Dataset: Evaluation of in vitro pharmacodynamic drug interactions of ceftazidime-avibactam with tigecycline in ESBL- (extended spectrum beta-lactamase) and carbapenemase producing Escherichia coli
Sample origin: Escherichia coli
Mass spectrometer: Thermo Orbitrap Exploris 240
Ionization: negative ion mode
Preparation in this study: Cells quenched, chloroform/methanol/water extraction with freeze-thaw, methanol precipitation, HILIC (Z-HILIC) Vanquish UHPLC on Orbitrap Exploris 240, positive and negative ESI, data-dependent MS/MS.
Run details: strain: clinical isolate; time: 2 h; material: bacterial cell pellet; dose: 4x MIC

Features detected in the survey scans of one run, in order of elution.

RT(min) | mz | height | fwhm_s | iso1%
0.70 | 507.515 | 6.1e5 | 4 | 45
0.70 | 310.275 | 5.7e5 | 4 | -
0.70 | 428.375 | 5.6e5 | 4 | -
0.70 | 366.338 | 5.1e5 | 4 | 23
0.70 | 577.593 | 5.0e5 | 4 | 61
0.70 | 533.530 | 4.5e5 | 4 | 42
0.70 | 393.375 | 4.4e5 | 5 | -
0.70 | 549.562 | 4.2e5 | 4 | 39
0.70 | 435.421 | 3.1e5 | 4 | 37
0.70 | 437.437 | 2.8e5 | 5 | -
0.70 | 471.442 | 2.7e5 | 4 | -
0.70 | 485.421 | 2.6e5 | 6 | -
0.70 | 619.640 | 2.6e5 | 4 | -
0.70 | 465.431 | 2.6e5 | 6 | -
0.70 | 421.405 | 2.5e5 | 6 | -
0.70 | 401.364 | 2.4e5 | 3 | -
0.70 | 463.452 | 2.3e5 | 4 | -
0.70 | 591.608 | 2.3e5 | 3 | -
0.70 | 412.380 | 2.3e5 | 4 | -
0.70 | 443.375 | 2.2e5 | 4 | -
0.70 | 702.533 | 2.2e5 | 2 | -
0.70 | 539.479 | 2.1e5 | 4 | -
0.70 | 396.219 | 2.1e5 | 5 | -
0.70 | 442.391 | 2.0e5 | 3 | -
0.70 | 513.489 | 2.0e5 | 3 | -
0.70 | 483.406 | 1.8e5 | 2 | -
0.70 | 313.286 | 1.8e5 | 2 | -
0.70 | 441.395 | 1.7e5 | 3 | -
0.70 | 617.624 | 1.6e5 | 3 | -
0.70 | 479.484 | 1.6e5 | 4 | -
0.70 | 487.437 | 1.3e5 | 2 | -
0.70 | 91.022 | 1.3e5 | 4 | -
0.70 | 519.515 | 1.3e5 | 4 | -
0.71 | 381.374 | 2.2e6 | 5 | 25
0.71 | 61.018 | 2.1e6 | 6 | -
0.71 | 242.176 | 1.8e6 | 4 | 14
0.71 | 419.230 | 1.5e6 | 6 | 20
0.71 | 423.421 | 1.4e6 | 4 | 30
0.71 | 353.343 | 9.0e5 | 5 | 23
0.71 | 351.327 | 8.0e5 | 5 | 21
0.71 | 453.395 | 7.6e5 | 6 | -
0.71 | 406.235 | 6.0e5 | 4 | -
0.71 | 415.307 | 4.5e5 | 5 | -
0.71 | 379.359 | 4.2e5 | 5 | -
0.71 | 381.248 | 4.2e5 | 6 | -
0.71 | 372.313 | 3.7e5 | 4 | -
0.71 | 401.328 | 3.7e5 | 4 | -
0.71 | 575.577 | 3.6e5 | 4 | -
0.71 | 443.248 | 3.0e5 | 3 | -
0.71 | 412.344 | 3.0e5 | 2 | -
0.71 | 359.317 | 2.6e5 | 3 | -
0.71 | 323.259 | 2.5e5 | 5 | -
0.71 | 314.078 | 2.4e5 | 5 | -
0.71 | 387.349 | 2.3e5 | 4 | -
0.71 | 848.534 | 2.2e5 | 3 | -
0.71 | 351.233 | 2.2e5 | 4 | -
0.71 | 399.348 | 1.9e5 | 4 | -
0.71 | 429.359 | 1.9e5 | 2 | -
0.71 | 396.349 | 1.8e5 | 2 | -
0.71 | 163.908 | 1.8e5 | 4 | -
0.71 | 395.263 | 1.5e5 | 3 | -
0.71 | 414.359 | 1.4e5 | 2 | -
0.71 | 425.400 | 1.4e5 | 2 | -
0.71 | 389.274 | 1.3e5 | 2 | -
0.71 | 441.359 | 1.3e5 | 3 | -
0.71 | 400.344 | 1.3e5 | 2 | -
0.72 | 109.041 | 2.1e6 | 9 | -
0.72 | 420.251 | 2.1e6 | 5 | 33
0.72 | 145.052 | 1.8e6 | 2 | -
0.72 | 132.057 | 1.5e6 | 2 | -
0.72 | 124.052 | 1.5e6 | 7 | -
0.72 | 171.068 | 1.1e6 | 7 | -
0.72 | 120.057 | 1.1e6 | 5 | -
0.72 | 157.052 | 1.0e6 | 7 | -
0.72 | 130.041 | 9.6e5 | 2 | -
0.72 | 118.041 | 9.3e5 | 4 | -
0.72 | 186.079 | 9.0e5 | 4 | -
0.72 | 133.052 | 8.6e5 | 7 | -
0.72 | 131.036 | 8.5e5 | 2 | -
0.72 | 417.323 | 8.5e5 | 4 | 25
0.72 | 163.063 | 7.9e5 | 8 | -
0.72 | 389.291 | 6.7e5 | 5 | -
0.72 | 408.206 | 6.6e5 | 8 | -
0.72 | 198.079 | 5.4e5 | 4 | -
0.72 | 403.235 | 5.4e5 | 9 | -
0.72 | 134.036 | 5.1e5 | 4 | -
0.72 | 82.030 | 5.1e5 | 7 | -
0.72 | 247.170 | 4.8e5 | 7 | -
0.72 | 173.083 | 4.6e5 | 4 | -
0.72 | 136.052 | 4.4e5 | 5 | -
0.72 | 121.052 | 4.2e5 | 7 | -
0.72 | 144.057 | 4.1e5 | 5 | -
0.72 | 395.390 | 4.0e5 | 5 | -
0.72 | 95.025 | 3.5e5 | 7 | -
0.72 | 417.251 | 3.4e5 | 9 | -
0.72 | 317.140 | 3.3e5 | 4 | -
0.72 | 357.302 | 2.5e5 | 4 | -
0.72 | 219.176 | 2.3e5 | 3 | -
0.73 | 221.155 | 1.3e6 | 6 | 17
0.73 | 320.162 | 3.4e5 | 3 | -
0.73 | 388.225 | 3.2e5 | 2 | -
0.73 | 386.328 | 2.6e5 | 5 | -
0.73 | 435.225 | 2.3e5 | 3 | -
0.73 | 395.354 | 2.2e5 | 3 | -
0.73 | 399.312 | 1.8e5 | 4 | -
0.74 | 248.166 | 1.7e6 | 5 | -
0.74 | 658.516 | 1.7e6 | 4 | 44
0.74 | 309.280 | 1.5e6 | 6 | 32
0.74 | 337.206 | 1.5e6 | 4 | -
0.74 | 337.311 | 1.3e6 | 6 | 26
0.74 | 381.232 | 1.1e6 | 5 | -
0.74 | 700.435 | 9.8e5 | 3 | 34
0.74 | 167.837 | 9.2e5 | 3 | -
0.74 | 437.241 | 7.9e5 | 6 | -
0.74 | 167.144 | 7.4e5 | 3 | -
0.74 | 714.452 | 7.3e5 | 4 | -
0.74 | 321.211 | 7.3e5 | 4 | -
0.74 | 349.242 | 5.7e5 | 4 | -
0.74 | 489.325 | 5.6e5 | 4 | -
0.74 | 367.232 | 5.5e5 | 6 | -
0.74 | 298.166 | 4.4e5 | 4 | -
0.74 | 421.300 | 4.3e5 | 4 | -
0.74 | 246.150 | 4.1e5 | 2 | -
0.74 | 359.281 | 3.8e5 | 4 | -
0.74 | 435.315 | 3.1e5 | 4 | -
0.74 | 365.268 | 2.5e5 | 2 | -
0.74 | 404.238 | 2.5e5 | 4 | -
0.74 | 373.260 | 2.4e5 | 6 | -
0.74 | 507.478 | 2.3e5 | 4 | -
0.74 | 425.364 | 2.3e5 | 2 | -
0.74 | 383.353 | 2.2e5 | 4 | -
0.75 | 410.222 | 2.0e6 | 4 | -
0.75 | 379.253 | 1.8e6 | 4 | 26
0.75 | 319.231 | 1.5e6 | 6 | -
0.75 | 223.028 | 1.5e6 | 6 | -
0.75 | 295.264 | 1.4e6 | 6 | -
0.75 | 193.087 | 1.4e6 | 4 | -
0.75 | 565.520 | 1.1e6 | 4 | 26
0.75 | 225.150 | 7.8e5 | 3 | -
0.75 | 567.536 | 7.7e5 | 4 | -
0.75 | 381.338 | 7.0e5 | 4 | -
0.75 | 240.059 | 6.4e5 | 4 | -
0.75 | 425.258 | 6.3e5 | 5 | -
0.75 | 254.140 | 6.3e5 | 4 | -
0.75 | 408.215 | 6.2e5 | 6 | -
0.75 | 426.217 | 5.4e5 | 4 | -
0.75 | 412.219 | 5.3e5 | 4 | -
0.75 | 70.817 | 4.8e5 | 4 | -
0.75 | 295.166 | 3.6e5 | 4 | -
0.75 | 322.166 | 3.1e5 | 3 | -
0.75 | 365.237 | 3.0e5 | 3 | -
0.75 | 487.310 | 2.9e5 | 5 | -
0.75 | 361.188 | 2.9e5 | 4 | -
0.75 | 337.275 | 2.5e5 | 6 | -
0.75 | 70.312 | 2.5e5 | 5 | -
0.75 | 407.284 | 2.2e5 | 4 | -
0.75 | 382.297 | 1.8e5 | 3 | -
0.76 | 116.907 | 2.2e6 | 10 | -
0.76 | 118.904 | 2.0e6 | 11 | -
0.76 | 539.505 | 2.0e6 | 5 | 27
0.76 | 537.489 | 1.8e6 | 5 | 41
0.76 | 309.174 | 1.4e6 | 4 | -
0.76 | 293.180 | 1.2e6 | 4 | -
0.76 | 134.895 | 1.2e6 | 4 | -
0.76 | 249.150 | 1.1e6 | 3 | -
0.76 | 377.237 | 1.1e6 | 4 | -
0.76 | 191.108 | 7.2e5 | 4 | -
0.76 | 353.307 | 6.2e5 | 7 | -
0.76 | 423.385 | 5.6e5 | 7 | -
0.76 | 355.322 | 4.8e5 | 3 | -
0.76 | 70.313 | 4.0e5 | 6 | -
0.76 | 563.504 | 3.9e5 | 3 | -
0.76 | 327.318 | 3.6e5 | 6 | -
0.76 | 355.286 | 2.9e5 | 8 | -
0.76 | 354.310 | 2.9e5 | 5 | -
0.76 | 171.832 | 2.8e5 | 4 | -
0.76 | 417.212 | 2.8e5 | 8 | -
0.76 | 403.270 | 2.7e5 | 4 | -
0.76 | 134.866 | 2.6e5 | 6 | -
0.76 | 428.214 | 2.3e5 | 3 | -
0.77 | 305.216 | 2.1e6 | 6 | 29
0.77 | 630.485 | 2.0e6 | 5 | 41
0.77 | 511.473 | 1.6e6 | 6 | 41
0.77 | 63.809 | 8.5e5 | 6 | -
0.77 | 461.294 | 6.6e5 | 4 | -
0.77 | 349.206 | 6.4e5 | 5 | -
0.77 | 535.473 | 5.7e5 | 3 | -
0.77 | 341.306 | 5.0e5 | 5 | -
0.77 | 136.892 | 3.5e5 | 4 | -
0.77 | 63.305 | 3.1e5 | 5 | -
0.77 | 301.238 | 2.8e5 | 8 | -
0.77 | 337.237 | 2.8e5 | 7 | -
0.77 | 273.207 | 1.8e5 | 6 | -
0.78 | 277.217 | 2.0e6 | 6 | 19
0.78 | 291.200 | 1.7e6 | 6 | -
0.78 | 509.458 | 1.1e6 | 5 | 39
0.78 | 656.500 | 9.3e5 | 6 | 47
0.78 | 628.469 | 7.6e5 | 4 | -
0.78 | 233.082 | 5.7e5 | 4 | -
0.78 | 686.420 | 4.8e5 | 7 | -
